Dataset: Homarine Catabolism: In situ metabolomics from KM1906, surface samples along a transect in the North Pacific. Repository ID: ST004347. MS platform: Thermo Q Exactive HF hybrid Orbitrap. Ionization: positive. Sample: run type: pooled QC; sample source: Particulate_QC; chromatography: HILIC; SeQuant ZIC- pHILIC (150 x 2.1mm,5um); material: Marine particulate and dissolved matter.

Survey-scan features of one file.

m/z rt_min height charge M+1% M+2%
97.040 8.53 7.2e4 - - -
168.102 8.53 5.7e4 - - -
103.087 8.53 5.6e4 - - -
217.107 8.53 5.5e4 - - -
368.067 8.53 5.4e4 - - -
168.065 8.53 5.4e4 - - -
227.183 8.53 4.6e4 - - -
436.342 8.53 4.4e4 - - -
125.071 8.54 2.0e5 - - -
153.041 8.54 1.3e5 - - -
141.114 8.54 1.1e5 - - -
60.058 8.54 8.4e4 - - -
140.143 8.54 4.1e4 - - -
124.035 8.54 3.1e4 - - -
259.148 8.56 1.5e5 - - -
81.045 8.56 1.2e5 - - -
212.074 8.56 1.0e5 - - -
190.050 8.56 8.9e4 - - -
125.130 8.56 8.8e4 - - -
191.103 8.56 8.8e4 - - -
61.011 8.56 8.7e4 - - -
200.981 8.56 4.3e4 - - -
209.154 8.56 4.2e4 - - -
179.085 8.57 1.7e5 - - -
159.030 8.57 4.7e4 - - -
144.138 8.57 4.0e4 - - -
171.138 8.57 3.7e4 - - -
60.058 8.59 8.8e4 - - -
149.060 8.59 8.5e4 - - -
322.187 8.59 8.1e4 - - -
220.133 8.59 7.1e4 - - -
99.056 8.59 7.0e4 - - -
120.687 8.59 6.8e4 - - -
227.287 8.59 6.6e4 - - -
121.378 8.59 6.4e4 - - -
216.080 8.59 5.1e4 - - -
125.091 8.59 4.9e4 - - -
188.128 8.59 4.7e4 - - -
376.117 8.59 4.5e4 - - -
277.199 8.60 1.9e5 - - -
62.019 8.60 8.8e4 - - -
279.159 8.60 7.7e4 - - -
237.147 8.60 7.4e4 - - -
103.022 8.60 7.1e4 - - -
98.091 8.60 7.1e4 - - -
234.116 8.60 7.0e4 - - -
67.042 8.60 4.6e4 - - -
124.039 8.60 4.4e4 - - -
141.139 8.60 4.2e4 - - -
77.039 8.60 4.2e4 - - -
256.165 8.60 4.0e4 - - -
185.076 8.60 3.9e4 - - -
171.084 8.60 3.6e4 - - -
113.000 8.62 1.5e5 - - -
223.977 8.62 1.3e5 - - -
95.086 8.62 7.1e4 - - -
88.113 8.62 7.0e4 - - -
227.284 8.62 6.3e4 - - -
217.089 8.62 6.2e4 - - -
195.088 8.62 6.1e4 - - -
392.288 8.62 6.1e4 - - -
396.916 8.62 5.4e4 - - -
166.058 8.62 4.9e4 - - -
142.080 8.62 4.8e4 - - -
339.127 8.62 4.1e4 - - -
184.133 8.62 2.9e4 - - -
340.123 8.63 1.7e5 - - -
119.069 8.63 1.6e5 - - -
167.154 8.63 1.3e5 - - -
171.077 8.63 9.8e4 - - -
207.018 8.63 5.2e4 - - -
184.181 8.63 5.1e4 - - -
340.349 8.63 4.9e4 - - -
95.019 8.63 4.6e4 - - -
122.097 8.63 4.6e4 - - -
84.045 8.63 3.7e4 - - -
126.895 8.65 2.1e5 - - -
204.087 8.65 1.6e5 - - -
123.021 8.65 1.3e5 - - -
127.073 8.65 1.3e5 - - -
256.264 8.65 1.1e5 - - -
93.022 8.65 1.1e5 - - -
520.356 8.65 9.0e4 1 39 -
186.076 8.65 7.4e4 - - -
168.102 8.65 6.5e4 - - -
844.916 8.65 5.2e4 - - -
121.102 8.65 4.6e4 - - -
198.149 8.65 4.5e4 - - -
359.240 8.65 4.4e4 - - -
292.014 8.66 1.6e5 - - -
262.145 8.66 6.1e4 - - -
89.072 8.66 5.7e4 - - -
106.009 8.66 4.7e4 - - -
73.065 8.66 4.2e4 - - -
178.986 8.66 4.2e4 - - -
229.199 8.66 3.9e4 - - -
236.074 8.66 3.7e4 - - -
112.095 8.66 3.2e4 - - -
97.065 8.66 3.2e4 - - -
132.077 8.68 6.5e4 - - -
